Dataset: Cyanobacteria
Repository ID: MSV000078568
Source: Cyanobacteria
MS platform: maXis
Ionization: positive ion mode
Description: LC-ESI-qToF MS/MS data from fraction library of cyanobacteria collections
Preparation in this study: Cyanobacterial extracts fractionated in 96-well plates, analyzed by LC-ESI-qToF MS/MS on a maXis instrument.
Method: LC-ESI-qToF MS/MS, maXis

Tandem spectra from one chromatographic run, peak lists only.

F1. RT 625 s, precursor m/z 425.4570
    m/z (Th)      rel_int
     147.078           83
     179.039           94
     245.228           83
     258.887           77
     283.123           77
     289.142           79
     291.152           96
     301.151           81
     326.284           75
     339.246           81
     351.255           94
     357.142           96
     423.292           83
     423.443          100

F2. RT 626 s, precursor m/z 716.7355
    m/z (Th)      rel_int
     150.112           45
     158.964           85
     166.974           43
     173.085           46
     226.948          100
     243.126           47
     323.987           45
     447.927           41
     514.542           46
     525.861           51
     574.433           41
     646.440           62
     647.470           73
     713.531           66

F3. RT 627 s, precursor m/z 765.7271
    m/z (Th)      rel_int
     226.952           98
     362.921           98
     430.918           70
     498.901           77
     522.594           62
     523.598           42
     566.894          100
     634.873           66
     679.431           41
     751.585           37
     762.975           37
     763.156           37
     763.526           36
     763.567           57

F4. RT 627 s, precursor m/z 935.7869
    m/z (Th)      rel_int
     109.084           34
     158.964           66
     226.951          100
     413.381           33
     456.834           38
     457.849           50
     494.565           38
     497.301           39
     614.213           28
     659.364           43
     659.381           66
     660.349           58
     679.333           32
     844.804           37

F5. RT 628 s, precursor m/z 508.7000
    m/z (Th)      rel_int
     144.076           56
     158.971           45
     184.885           44
     226.950           76
     232.129           45
     240.270           55
     244.262           45
     256.292           53
     306.893          100
     330.843           45
     371.160           70
     415.772           47
     424.164           48
     497.989           44

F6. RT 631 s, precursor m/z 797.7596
    m/z (Th)      rel_int
     158.963           22
     226.950          100
     301.081           22
     313.264           20
     345.177           23
     388.853           21
     395.304           19
     441.298           21
     495.719           20
     497.307           44
     498.313           22
     592.815           29
     660.483           30
     665.476           29

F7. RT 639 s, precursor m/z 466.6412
    m/z (Th)      rel_int
      92.122           75
     147.044           73
     242.282           51
     266.847           75
     270.306           64
     330.915           82
     332.819          100
     352.947           64
     378.865           73
     421.354           82
     461.984           84
     464.323           69

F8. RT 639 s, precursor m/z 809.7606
    m/z (Th)      rel_int
     226.951          100
     242.921           62
     252.871           69
     362.924           66
     396.250           73
     436.279           61
     497.304           91
     528.438           61
     592.812           91
     597.049           84
     612.454           58
     668.781           57
     672.445           83
     719.369           58

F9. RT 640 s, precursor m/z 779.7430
    m/z (Th)      rel_int
     214.195           27
     226.995           38
     314.327           31
     430.995           61
     442.952           51
     575.268           29
     578.949           31
     629.876           28
     649.512           34
     713.525           54
     750.631           28
     771.660           31
     777.420           31
     777.698          100

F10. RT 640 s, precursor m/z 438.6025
    m/z (Th)      rel_int
     158.998           88
     186.923           75
     203.219           75
     263.142           86
     288.977           61
     301.264           73
     313.330           79
     315.216           70
     346.867           64
     351.266           68
     371.235           89
     373.233           66
     400.931          100
     436.366           96

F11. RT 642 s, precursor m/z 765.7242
    m/z (Th)      rel_int
     131.170           39
     158.820           38
     158.996           42
     240.051           35
     252.919           35
     357.293           35
     430.991           72
     450.324           37
     498.990          100
     509.401           69
     523.705           67
     566.995           49
     573.451           37
     577.691           37

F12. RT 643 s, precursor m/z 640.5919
    m/z (Th)      rel_int
     173.188           19
     226.990           36
     233.835           22
     308.942           19
     501.001           22
     507.229           23
     540.751           19
     570.404           20
     578.470           19
     606.509           23
     637.580           24
     638.563           29
     638.610          100
     638.719           23

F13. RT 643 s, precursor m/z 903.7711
    m/z (Th)      rel_int
     226.991           62
     362.994           34
     473.326           38
     515.340           32
     516.332           27
     566.992           25
     575.372           76
     576.375           27
     601.392           29
     661.425          100
     662.428           78
     765.696           33
     838.988           24
     871.697           26

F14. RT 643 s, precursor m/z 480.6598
    m/z (Th)      rel_int
     158.996           33
     206.080           32
     210.163           35
     226.985           31
     235.179           28
     291.241           30
     303.894           27
     362.836           24
     371.240           30
     437.076           28
     441.380          100
     442.380           50
     468.968           28
     478.353           31

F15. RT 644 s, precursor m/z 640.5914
    m/z (Th)      rel_int
     179.053           26
     227.037           29
     228.107           24
     267.148           22
     330.374           22
     363.061           25
     431.077           34
     485.552           25
     507.319           35
     551.952           23
     611.064           24
     637.626           24
     638.207           54
     638.736          100

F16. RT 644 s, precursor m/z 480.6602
    m/z (Th)      rel_int
     206.113           44
     211.132           48
     243.012           48
     270.323           47
     331.869           62
     439.470           54
     441.510           53
     442.463          100
     457.480           59
     458.430           48
     459.261           56
     468.142           46
     476.073           54
     478.713           74

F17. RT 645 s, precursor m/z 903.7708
    m/z (Th)      rel_int
     159.025           20
     227.033           74
     363.057           24
     460.396           23
     515.433           68
     516.441           19
     521.443           21
     575.485          100
     576.481           27
     635.114           27
     661.551           88
     662.551           73
     765.831           26
     887.893           20

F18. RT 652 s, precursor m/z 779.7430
    m/z (Th)      rel_int
     165.092           26
     200.961           24
     226.952           51
     323.261           22
     362.924           25
     430.907           35
     441.300           24
     522.595           29
     639.699           22
     711.534           25
     712.541           23
     713.377          100
     777.497           27
     777.551           56

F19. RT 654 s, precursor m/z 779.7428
    m/z (Th)      rel_int
      61.928           23
     226.946           41
     305.201           25
     329.122           27
     430.911           50
     497.283           24
     523.598           24
     528.200           24
     711.535          100
     712.550           30
     713.395           34
     714.400           40
     715.387           32
     777.455           23

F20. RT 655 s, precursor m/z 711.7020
    m/z (Th)      rel_int
     129.091           29
     211.993           30
     226.948          100
     243.939           29
     472.903           41
     491.694           28
     495.266           29
     575.306           31
     640.436           48
     643.297           48
     686.496           41
     707.563           31
     707.790           29
     708.947           49

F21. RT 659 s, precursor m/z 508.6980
    m/z (Th)      rel_int
      54.987           75
     146.119           62
     243.939           72
     247.182           65
     257.295           61
     260.812           71
     303.899           68
     306.200           74
     310.228           83
     371.160          100
     407.704           71
     439.148           68
     471.360           62
     506.426           77

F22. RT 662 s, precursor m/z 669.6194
    m/z (Th)      rel_int
     158.992           30
     176.970           29
     226.995          100
     283.314           34
     362.989           55
     430.997           62
     432.007           44
     498.994           76
     634.984           39
     640.574           42
     641.068           33
     666.573           38
     667.120           43
     667.630           36

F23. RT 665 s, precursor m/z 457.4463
    m/z (Th)      rel_int
     120.964           23
     233.087           25
     234.091           15
     252.871           14
     258.942           11
     291.033           12
     320.864           13
     325.142           10
     345.216          100
     363.226           16
     408.099           11
     449.981           12
     454.787           13
     455.314           51

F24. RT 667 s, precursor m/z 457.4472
    m/z (Th)      rel_int
     120.966           21
     144.981            8
     149.068           10
     233.088           40
     251.095           14
     252.874           14
     320.861           23
     345.215          100
     346.219           13
     363.227           29
     410.401            9
     444.871            9
     454.346            8
     455.314           64

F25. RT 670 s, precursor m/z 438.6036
    m/z (Th)      rel_int
     146.989           38
     201.028           39
     216.916           34
     242.288           38
     244.142           41
     284.292           52
     320.737           39
     371.165          100
     372.156           55
     373.743           43
     381.189           35
     406.220           68
     423.821           36
     436.324           37

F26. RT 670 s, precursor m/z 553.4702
    m/z (Th)      rel_int
     257.270            6
     352.902            6
     385.152            6
     441.217           13
     442.221           12
     464.508            8
     497.279          100
     498.281           39
     499.281            7
     508.539            6
     550.401            7
     550.622           10
     551.369            7
     551.648            7

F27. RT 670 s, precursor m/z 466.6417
    m/z (Th)      rel_int
     176.136           71
     185.894           62
     226.951          100
     239.149           52
     254.282           74
     362.916           60
     386.910           59
     411.212           81
     432.782           73
     464.313           48
     464.491           48

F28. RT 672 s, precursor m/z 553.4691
    m/z (Th)      rel_int
     200.949           11
     216.921           15
     226.955           16
     314.244           11
     338.693           11
     441.222           18
     442.217           11
     495.306           11
     497.280          100
     498.224           11
     498.283           52
     550.619           13
     551.389           15
     551.629           14

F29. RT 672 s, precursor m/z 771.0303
    m/z (Th)      rel_int
     111.049            9
     163.147            6
     214.152            8
     226.952          100
     252.871            7
     362.925            9
     430.912           20
     462.361            7
     498.901           15
     499.908            9
     507.408            7
     566.889           13
     634.420            7
     634.878           10

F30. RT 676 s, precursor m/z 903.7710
    m/z (Th)      rel_int
     226.952          100
     226.985           17
     460.220           17
     519.241           24
     520.247           36
     521.251           16
     547.275           15
     575.264           29
     606.285           31
     607.289           16
     661.302           15
     662.302           21
     702.866           17
     838.640           17
